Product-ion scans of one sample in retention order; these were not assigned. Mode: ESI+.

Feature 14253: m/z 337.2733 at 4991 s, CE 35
105.0412  22; 107.0657  25; 109.0483  44;
110.9660  16; 119.0204  34; 121.0134  46;
123.0768  28; 133.0742  44; 135.0926  41;
137.0456  21; 147.1026  48; 149.0593  37;
150.9825  22; 161.1511  50; 163.1688  43;
175.1577  57; 177.1565  16; 189.1613  23;
245.2395  63; 263.2773  100; 319.3145  47;
320.2845  15

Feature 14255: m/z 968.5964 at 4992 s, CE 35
327.1836  20; 421.3625  31; 502.1605  41;
511.4360  22; 538.4086  22; 539.5158  24;
553.4994  19; 632.4996  24; 658.7175  30;
662.3823  42; 788.5484  20; 821.7592  100;
831.0471  37; 861.1389  20; 868.5842  49;
907.9132  56; 911.0875  24; 925.5226  31;
935.6791  28; 938.2106  24; 945.8093  23;
950.8398  25

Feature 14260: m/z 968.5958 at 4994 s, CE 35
368.9160  36; 371.1536  26; 529.0112  48;
534.3878  55; 584.9453  26; 588.4026  59;
597.2034  35; 608.8172  36; 656.8542  94;
695.6473  57; 727.4842  60; 758.4948  100;
769.5117  31; 771.3376  36; 783.9924  52;
804.5803  42; 817.4974  60; 840.0395  76;
871.0545  25; 937.4084  76; 950.9699  30;
951.5903  68

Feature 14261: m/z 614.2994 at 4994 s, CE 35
310.6901  9; 373.4218  9; 399.3267  18;
402.4121  14; 454.7421  13; 492.2380  16;
501.3007  12; 521.5086  18; 534.3801  16;
535.5530  12; 539.4835  14; 553.6253  38;
554.5222  23; 571.5844  52; 572.6455  20;
578.3737  12; 581.9741  17; 583.2739  19;
586.9930  11; 595.4769  100; 596.3467  47;
597.3334  20

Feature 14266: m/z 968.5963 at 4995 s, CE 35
277.2667  32; 485.2561  41; 549.6382  37;
578.7164  38; 594.5178  54; 600.7487  100;
625.2151  41; 633.7557  29; 662.8404  31;
669.4674  44; 727.5449  45; 808.6689  74;
849.8309  35; 894.8968  38; 904.5809  58;
907.6564  29; 919.0532  72; 925.7131  75;
933.8102  34; 937.2083  33; 949.5310  28;
951.6951  52

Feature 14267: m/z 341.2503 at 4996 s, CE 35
135.1084  5; 247.2964  5; 323.2698  100;
324.2537  6

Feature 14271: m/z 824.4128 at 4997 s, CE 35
659.4906  7; 713.4542  7; 731.5242  4;
788.5060  28; 806.3399  100

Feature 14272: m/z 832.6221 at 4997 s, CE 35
337.3264  6; 419.3390  22; 496.4093  100

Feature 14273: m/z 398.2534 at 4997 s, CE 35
140.8888  7; 147.1296  4; 215.0300  4;
243.0768  22; 261.1165  43; 279.1187  11;
301.7790  4; 302.8310  100; 320.0123  6;
321.0697  22; 352.3763  7; 379.2364  16;
379.8498  8; 380.4612  48

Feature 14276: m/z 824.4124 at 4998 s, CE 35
659.4575  5; 677.2440  4; 713.5268  8;
788.4160  40; 805.7999  21; 806.4615  100

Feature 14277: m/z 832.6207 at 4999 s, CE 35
337.3640  5; 419.3351  16; 496.4634  100

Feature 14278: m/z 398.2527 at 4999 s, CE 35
140.9418  16; 145.0952  12; 225.2107  5;
243.0750  48; 261.0878  71; 279.3088  19;
299.0780  4; 302.3656  46; 303.0112  100;
319.6881  7; 320.9890  40; 352.0746  5;
357.2451  6; 378.7674  5; 380.4380  78

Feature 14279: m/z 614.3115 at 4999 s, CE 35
305.2606  21; 369.9506  14; 415.2426  40;
423.3524  21; 455.3577  14; 465.8518  13;
485.4474  18; 525.1575  19; 540.7963  23;
553.7057  35; 554.6865  13; 559.5938  15;
567.2664  52; 568.2989  25; 570.9161  20;
571.9097  52; 581.5931  13; 585.7394  20;
586.5737  13; 595.3777  100; 596.3224  72;
597.4730  23

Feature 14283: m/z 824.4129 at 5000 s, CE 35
274.2349  5; 329.2205  8; 481.3680  6;
513.4149  5; 515.4503  4; 556.4584  4;
659.2465  6; 677.3008  9; 694.4288  5;
713.4494  10; 749.5379  6; 787.9176  8;
788.5626  36; 805.8630  46; 806.4860  100

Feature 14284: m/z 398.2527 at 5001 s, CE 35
141.0220  5; 145.0463  5; 147.0455  10;
162.9998  5; 243.1767  35; 261.1087  72;
279.1910  21; 282.3343  4; 300.1468  4;
303.0436  100; 321.1063  40; 352.2073  8;
379.4234  25

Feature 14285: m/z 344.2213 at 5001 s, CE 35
157.9870  7; 172.0295  9; 200.0780  5;
260.2698  8; 266.2213  10; 284.2321  100;
302.2624  26; 325.2574  12; 326.3336  16

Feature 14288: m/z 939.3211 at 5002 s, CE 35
367.0452  30; 385.1843  44; 593.2042  29;
614.6796  36; 636.4268  28; 652.3347  31;
736.7698  31; 737.8844  30; 768.5976  29;
773.6328  27; 800.1425  100; 808.9083  27;
809.7914  35; 818.0024  43; 874.6048  29;
880.6160  31; 892.9337  44; 894.5923  39;
895.9330  52; 900.4267  46; 920.5752  80;
921.4104  80

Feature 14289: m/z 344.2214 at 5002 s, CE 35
158.0539  6; 172.1182  9; 200.2183  5;
256.2242  4; 260.1507  8; 266.2145  7;
284.1898  100; 302.2574  23; 325.2665  7;
326.2937  13

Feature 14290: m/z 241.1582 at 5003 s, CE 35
91.0493  36; 104.9798  39; 116.9951  59;
118.9970  32; 129.0362  53; 130.9408  82;
132.9968  73; 141.0214  38; 143.0372  53;
145.0127  95; 147.0481  31; 155.0456  45;
157.1532  32; 159.0828  100; 169.1025  44;
173.0799  81; 183.1481  45; 187.0684  47;
199.1627  32; 201.1463  34; 215.1935  35;
225.1285  43

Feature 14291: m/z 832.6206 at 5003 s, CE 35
337.3996  6; 419.3834  26; 496.5214  100

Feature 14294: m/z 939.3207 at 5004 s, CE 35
323.1784  23; 375.3677  32; 515.5389  26;
518.4030  23; 587.2440  28; 611.3078  26;
680.5419  45; 681.8528  42; 688.4199  25;
708.6562  24; 712.4341  26; 744.1033  28;
749.0443  38; 789.9384  19; 799.9006  27;
809.5410  92; 819.1832  19; 822.7650  45;
853.7205  28; 879.6855  24; 920.4374  82;
921.4156  100

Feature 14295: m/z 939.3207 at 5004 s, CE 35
462.6862  22; 603.3134  23; 606.5018  24;
615.2057  25; 621.4926  29; 663.2210  69;
675.3957  24; 678.4875  26; 708.5114  28;
711.4965  28; 748.9647  23; 749.5688  72;
765.3698  27; 774.5097  27; 783.0739  48;
801.1367  100; 809.4500  44; 810.4803  55;
819.5104  35; 921.4686  63; 922.6588  38;
930.4832  32

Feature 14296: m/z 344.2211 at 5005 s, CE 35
157.9755  7; 172.1348  11; 200.2065  5;
260.1893  9; 266.1838  8; 284.2254  100;
302.2594  27; 325.2930  10; 326.3017  13

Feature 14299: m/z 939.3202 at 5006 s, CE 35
309.2207  35; 443.4243  29; 489.2461  36;
553.2260  46; 636.4319  33; 644.3751  26;
662.2586  39; 663.3593  100; 683.3387  32;
745.5469  25; 749.4280  51; 756.4008  45;
757.1946  27; 792.4740  58; 801.1536  96;
810.4510  56; 811.5472  23; 819.5134  67;
837.2441  35; 879.5152  33; 921.3584  96;
922.7908  75

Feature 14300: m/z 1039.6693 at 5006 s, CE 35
502.4611  38; 520.3606  100; 534.5027  7;
623.4540  9

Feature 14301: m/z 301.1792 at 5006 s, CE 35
122.0692  25; 145.0821  16; 148.9391  31;
161.1406  17; 165.0096  19; 173.1782  15;
175.0419  23; 179.1862  31; 187.1233  16;
189.0782  16; 191.1118  29; 207.2025  30;
218.1321  32; 225.1365  17; 243.1211  73;
256.1735  26; 261.2064  60; 274.2293  100;
275.2809  28; 284.2903  84; 285.1786  85;
286.1467  37

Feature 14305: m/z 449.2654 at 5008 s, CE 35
168.9656  8; 245.2390  4; 263.2250  6;
337.3364  100; 430.4140  8; 431.1830  37

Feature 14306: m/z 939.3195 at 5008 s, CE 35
348.2206  15; 541.8958  15; 616.6970  13;
632.6273  18; 662.3339  20; 663.3118  28;
724.5807  18; 732.5599  17; 781.3657  19;
782.5964  27; 800.8740  82; 802.5364  26;
810.5594  34; 818.7646  17; 847.3479  16;
879.4766  53; 893.7475  16; 903.5767  40;
908.7001  17; 909.4147  14; 921.1887  100;
922.4132  36

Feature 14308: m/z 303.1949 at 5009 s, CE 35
94.0833  12; 122.0887  19; 134.1193  13;
149.0443  29; 161.0614  12; 165.1173  18;
175.0062  21; 177.0515  12; 179.1590  31;
191.1572  33; 201.2122  13; 207.0764  26;
218.0783  35; 225.2004  13; 243.0496  82;
256.1806  15; 261.1946  52; 274.2202  100;
275.2586  31; 284.2794  63; 285.2421  85;
286.1891  33

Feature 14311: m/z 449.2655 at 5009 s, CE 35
169.0293  9; 245.2964  6; 263.1938  6;
329.1945  5; 337.3161  100; 431.1966  41

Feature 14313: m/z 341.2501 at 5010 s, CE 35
247.2839  5; 323.3429  100

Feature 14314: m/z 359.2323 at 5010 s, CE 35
206.1541  8; 232.0937  5; 244.1167  8;
268.1599  12; 300.1993  100; 310.2349  7;
314.3028  15; 324.3969  7; 325.3998  5;
327.3334  24; 330.3264  5; 331.3932  5;
341.3288  20; 342.3122  41

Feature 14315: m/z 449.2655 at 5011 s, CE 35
169.0212  8; 263.1404  6; 272.0761  4;
300.2341  31; 330.0727  6; 337.2982  44;
338.3966  100; 391.3429  5; 414.4322  5;
431.3813  39; 432.2718  46; 440.7795  7

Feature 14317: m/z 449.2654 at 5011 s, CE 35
169.0654  9; 245.2889  6; 263.2469  8;
337.3086  100; 431.2219  41

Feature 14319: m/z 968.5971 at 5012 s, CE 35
473.0405  24; 560.5387  34; 570.3598  22;
605.4686  31; 636.6365  26; 692.5967  44;
693.4506  41; 726.1476  27; 736.4616  28;
792.2845  24; 820.3844  33; 821.9520  100;
893.6524  34; 906.9593  58; 908.7498  50;
922.7469  25; 924.8357  54; 931.8793  39;
936.7515  41; 938.4984  49; 950.1648  58;
951.0125  77

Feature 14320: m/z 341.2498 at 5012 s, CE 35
247.2975  6; 323.2662  100

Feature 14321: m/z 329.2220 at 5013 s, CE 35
132.0810  15; 172.0476  28; 174.0180  31;
179.1117  15; 186.0724  38; 189.1149  10;
191.0978  31; 200.0343  21; 205.0439  20;
214.2013  11; 217.1447  19; 219.1527  10;
228.2593  17; 229.1307  100; 230.1700  93;
231.1584  41; 245.0927  15; 270.2063  37;
284.2512  46; 310.2347  12; 311.2314  24;
312.2279  36

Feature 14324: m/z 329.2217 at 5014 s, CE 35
132.0605  14; 146.1566  7; 172.0770  29;
174.0387  22; 179.1184  13; 186.1042  45;
189.1962  11; 191.0486  38; 200.0648  20;
205.1869  15; 214.1601  12; 217.0952  17;
219.1326  8; 229.1483  100; 230.1505  84;
231.2176  44; 245.1630  19; 270.2646  38;
284.2315  48; 310.2878  9; 311.2318  21;
312.3226  38

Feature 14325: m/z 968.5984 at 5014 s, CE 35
334.3326  20; 481.4461  13; 576.6566  13;
599.9737  14; 627.2117  14; 646.6484  13;
676.5196  27; 680.5743  15; 705.6941  37;
710.5535  13; 771.4797  13; 774.4373  15;
778.7568  14; 822.4842  13; 833.6245  13;
839.0450  36; 842.1807  19; 891.6984  28;
906.3423  19; 907.3520  32; 933.2773  33;
950.0422  100

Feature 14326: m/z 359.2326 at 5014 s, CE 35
189.0956  4; 206.1497  6; 232.1750  5;
244.1664  5; 268.2335  11; 299.3048  5;
300.2459  100; 310.3419  7; 314.3046  8;
324.2745  6; 325.3201  5; 327.2415  20;
331.3619  6; 340.3437  6; 341.2809  22;
342.2562  38

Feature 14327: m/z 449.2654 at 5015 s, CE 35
169.1058  12; 279.9037  8; 289.9888  7;
300.2520  29; 318.1760  4; 320.2922  7;
329.1603  5; 337.3479  68; 338.3920  100;
391.3335  6; 418.7788  5; 431.2733  43;
432.2450  51; 433.2818  5

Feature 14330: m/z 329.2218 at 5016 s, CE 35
132.0113  17; 146.0604  9; 172.1324  30;
174.0363  31; 179.1724  13; 186.1661  34;
189.0751  13; 191.0774  36; 200.0631  21;
205.0587  17; 214.1317  10; 217.1877  18;
219.1612  12; 229.1476  100; 230.1290  94;
231.1495  51; 242.1773  8; 245.0141  21;
270.2730  36; 284.2084  45; 311.2495  17;
312.2895  37

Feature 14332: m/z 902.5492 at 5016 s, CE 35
434.1343  18; 467.1086  21; 489.5267  16;
529.5070  23; 541.2630  17; 548.6049  52;
570.4733  44; 724.6472  20; 730.0468  25;
734.6769  24; 775.6946  19; 782.5215  17;
789.6562  18; 816.6931  20; 839.7018  18;
841.8444  28; 846.9171  35; 849.5340  19;
851.5799  36; 856.6270  31; 865.4296  43;
884.4850  100

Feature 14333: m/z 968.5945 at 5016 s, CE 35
464.3180  37; 515.7208  49; 517.1439  28;
524.5543  47; 538.3022  49; 542.5758  32;
549.3786  34; 589.5758  39; 600.6563  38;
677.6900  34; 684.6627  29; 702.4438  50;
741.0563  30; 777.6004  27; 795.3553  34;
821.0266  100; 825.0045  35; 839.5759  93;
845.8467  51; 922.4307  46; 924.8793  62;
950.5904  82

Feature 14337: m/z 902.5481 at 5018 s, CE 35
344.2019  27; 440.1904  14; 443.3336  36;
477.2386  13; 500.5671  13; 504.5710  15;
549.4188  16; 570.5059  100; 591.3384  14;
601.8719  18; 621.1607  14; 657.6791  17;
686.3173  16; 750.0325  14; 754.7188  13;
772.4269  23; 829.3445  15; 856.4001  14;
867.8470  19; 870.6666  13; 884.1935  24;
885.7809  15

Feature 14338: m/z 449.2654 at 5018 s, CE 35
168.9445  12; 245.1499  9; 263.2428  8;
300.2627  19; 337.2993  100; 338.3398  93;
431.1989  45; 432.2127  55

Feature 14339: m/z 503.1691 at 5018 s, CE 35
241.1446  6; 335.2386  20; 365.0162  10;
443.3242  17; 444.2997  19; 471.3071  7;
485.3002  100

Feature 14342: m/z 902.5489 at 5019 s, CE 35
447.2875  21; 539.1818  18; 566.2532  24;
570.6387  52; 600.4726  27; 639.5069  25;
740.9791  18; 747.5357  24; 751.5794  19;
754.2657  26; 799.0074  21; 807.7903  25;
837.7019  18; 841.5038  34; 856.7479  21;
859.7062  32; 868.9748  28; 870.3214  29;
871.8844  32; 872.5396  47; 884.3393  100;
885.5986  19

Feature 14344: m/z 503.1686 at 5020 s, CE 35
240.9458  4; 335.2777  24; 365.1178  17;
443.3075  15; 467.3673  5; 471.3139  10;
484.5829  17; 485.3766  100

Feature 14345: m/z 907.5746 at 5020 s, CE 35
436.2362  23; 454.3381  100; 456.2467  5;
707.4771  6; 711.7589  5; 863.8021  4;
889.6131  5

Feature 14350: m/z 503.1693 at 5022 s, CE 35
335.3319  23; 365.0869  20; 429.3300  6;
443.3803  11; 444.4776  11; 471.4267  9;
485.2142  100

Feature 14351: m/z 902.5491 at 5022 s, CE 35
313.0258  33; 452.3181  21; 453.6631  22;
454.5306  78; 465.6874  32; 552.6428  18;
570.4381  52; 620.2885  16; 623.3509  34;
673.9612  22; 703.6696  20; 744.3557  19;
773.5222  29; 779.4362  22; 787.6728  24;
824.3925  33; 841.5254  36; 842.6855  38;
858.6934  23; 870.6607  40; 884.5828  95;
885.7142  100

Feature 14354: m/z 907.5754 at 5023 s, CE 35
393.1812  8; 436.1960  14; 454.2854  100;
499.5276  5; 707.1545  5; 721.9673  8;
731.0458  5; 752.7619  7; 873.4278  5;
874.9327  4; 888.6762  20; 889.5511  16

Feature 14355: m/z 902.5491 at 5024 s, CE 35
397.2680  22; 454.1827  51; 492.2647  45;
493.3896  22; 536.5567  31; 563.7872  25;
567.2960  31; 570.5398  59; 571.6888  17;
573.2750  32; 625.1755  22; 691.5843  21;
703.9824  18; 739.0223  44; 773.7676  25;
841.0488  26; 841.9217  20; 842.6873  28;
867.1883  21; 884.1319  30; 884.8565  52;
885.6061  100

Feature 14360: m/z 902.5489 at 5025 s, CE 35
313.0685  38; 410.9866  17; 436.1919  20;
454.2086  100; 534.4579  19; 543.4384  18;
570.2768  14; 571.7374  22; 643.5440  38;
678.4965  14; 684.4865  20; 685.6960  22;
802.4385  15; 841.6614  60; 842.6646  55;
856.9080  24; 859.3055  40; 860.3905  16;
866.5485  17; 875.7385  33; 884.8845  72;
885.6348  47

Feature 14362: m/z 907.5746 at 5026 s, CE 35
436.2008  18; 454.1792  100; 601.4435  5

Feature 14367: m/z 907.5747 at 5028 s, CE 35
313.2896  28; 436.2460  18; 454.2408  100;
889.4241  5

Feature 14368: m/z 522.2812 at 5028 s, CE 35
184.0658  20; 185.1209  6; 337.3129  100;
503.4389  72; 504.3655  22

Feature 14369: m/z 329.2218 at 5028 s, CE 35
131.9869  15; 172.0986  27; 174.0892  23;
175.0310  11; 179.1214  12; 186.0911  33;
189.0732  11; 191.0849  29; 200.0472  16;
205.1059  18; 214.1681  12; 217.1815  15;
229.1003  85; 230.1569  100; 231.1447  63;
245.1511  16; 270.1658  32; 271.2866  10;
284.2048  33; 285.2301  15; 312.2452  33;
313.3280  10

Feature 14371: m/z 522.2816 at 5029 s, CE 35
184.0075  17; 185.0346  5; 337.3274  100;
503.4287  59; 504.4343  24

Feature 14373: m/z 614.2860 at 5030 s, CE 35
311.2289  28; 349.2894  41; 356.9840  28;
441.5239  46; 445.3590  29; 448.9169  34;
467.4349  34; 483.1714  32; 492.6827  44;
493.3511  40; 499.4704  28; 516.9384  29;
539.6023  34; 548.8694  29; 553.4266  34;
580.8542  30; 583.6531  42; 591.4586  31;
595.5977  67; 596.4058  100; 597.5998  54;
605.1060  41

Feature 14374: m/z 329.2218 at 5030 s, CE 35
132.0053  13; 172.0190  27; 174.0540  24;
175.0231  8; 179.0725  11; 186.0243  33;
189.0589  10; 191.0873  31; 200.0755  18;
205.1194  14; 214.0989  14; 217.1417  16;
229.1352  83; 230.2299  100; 231.1366  54;
232.1094  9; 245.2103  15; 270.2267  31;
271.2864  8; 284.2255  34; 285.2000  15;
312.2752  29

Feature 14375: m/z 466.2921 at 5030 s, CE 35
214.7929  6; 292.2440  6; 328.1892  6;
337.3653  17; 364.0174  6; 377.4330  9;
385.1825  8; 392.3653  8; 405.3276  10;
406.2396  18; 407.4944  13; 420.5138  8;
429.4817  8; 430.3932  12; 431.2414  12;
432.2966  12; 433.3280  10; 434.3999  13;
447.2822  42; 448.3839  72; 449.0599  100;
457.0054  9

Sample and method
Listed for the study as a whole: Petroselinum crispum, blank sample
MS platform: LTQ-FT (Thermo Fisher Scientific)
Sample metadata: organism: Petroselinum crispum; treatment: cultivation shelf grown; tissue: root; cultivar: Paramount
Data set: LC-MS analysis of parsley
Repository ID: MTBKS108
